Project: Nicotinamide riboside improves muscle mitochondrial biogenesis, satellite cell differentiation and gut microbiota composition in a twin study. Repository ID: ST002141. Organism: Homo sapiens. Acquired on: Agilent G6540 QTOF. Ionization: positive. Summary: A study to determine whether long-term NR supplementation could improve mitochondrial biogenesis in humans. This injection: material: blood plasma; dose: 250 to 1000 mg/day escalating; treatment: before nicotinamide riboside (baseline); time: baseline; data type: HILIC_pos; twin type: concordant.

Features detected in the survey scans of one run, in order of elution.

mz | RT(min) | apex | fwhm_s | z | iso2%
538.537 | 7.32 | 4.9e2 | 40 | - | -
156.112 | 7.32 | 4.0e2 | 21 | - | -
142.097 | 7.33 | 6.7e2 | 12 | - | -
229.196 | 7.34 | 4.8e2 | 4 | - | -
541.445 | 7.34 | 4.3e2 | 10 | - | -
398.373 | 7.34 | 4.1e2 | 12 | - | -
70.064 | 7.35 | 1.1e3 | 3 | - | -
312.326 | 7.35 | 5.2e2 | 7 | - | -
273.255 | 7.35 | 3.8e2 | 4 | - | -
285.297 | 7.35 | 3.8e2 | 15 | - | -
266.222 | 7.36 | 5.3e2 | 32 | - | -
337.322 | 7.36 | 4.6e2 | 6 | - | -
203.064 | 7.36 | 4.4e2 | 7 | - | -
527.158 | 7.37 | 8.8e2 | 3 | - | -
141.958 | 7.38 | 6.0e2 | 14 | - | -
145.985 | 7.38 | 5.2e2 | 20 | - | -
367.990 | 7.38 | 4.2e2 | 7 | - | -
435.323 | 7.39 | 9.9e2 | 13 | - | -
124.039 | 7.39 | 4.3e2 | 17 | - | -
225.134 | 7.40 | 4.8e2 | 4 | - | -
413.269 | 7.40 | 4.4e2 | 12 | - | -
377.328 | 7.40 | 4.1e2 | 6 | - | -
114.055 | 7.40 | 3.7e2 | 9 | - | -
346.008 | 7.41 | 8.7e2 | 6 | - | -
380.338 | 7.41 | 7.8e2 | 11 | - | -
557.443 | 7.41 | 4.6e2 | 10 | - | -
395.170 | 7.41 | 3.8e2 | 21 | - | -
584.472 | 7.43 | 6.6e2 | 16 | - | -
150.114 | 7.43 | 3.9e2 | 3 | - | -
364.341 | 7.45 | 5.9e2 | 29 | - | -
527.157 | 7.46 | 1.2e3 | 4 | - | -
227.175 | 7.46 | 6.7e2 | 48 | - | -
56.049 | 7.46 | 4.5e2 | 4 | - | -
122.052 | 7.47 | 6.4e2 | 5 | - | -
437.345 | 7.47 | 5.3e2 | 13 | - | -
346.010 | 7.48 | 1.4e3 | 6 | - | -
147.076 | 7.48 | 6.3e2 | 7 | - | -
193.142 | 7.49 | 8.5e2 | 7 | - | -
372.346 | 7.50 | 5.1e2 | 16 | - | -
340.351 | 7.50 | 5.0e2 | 15 | - | -
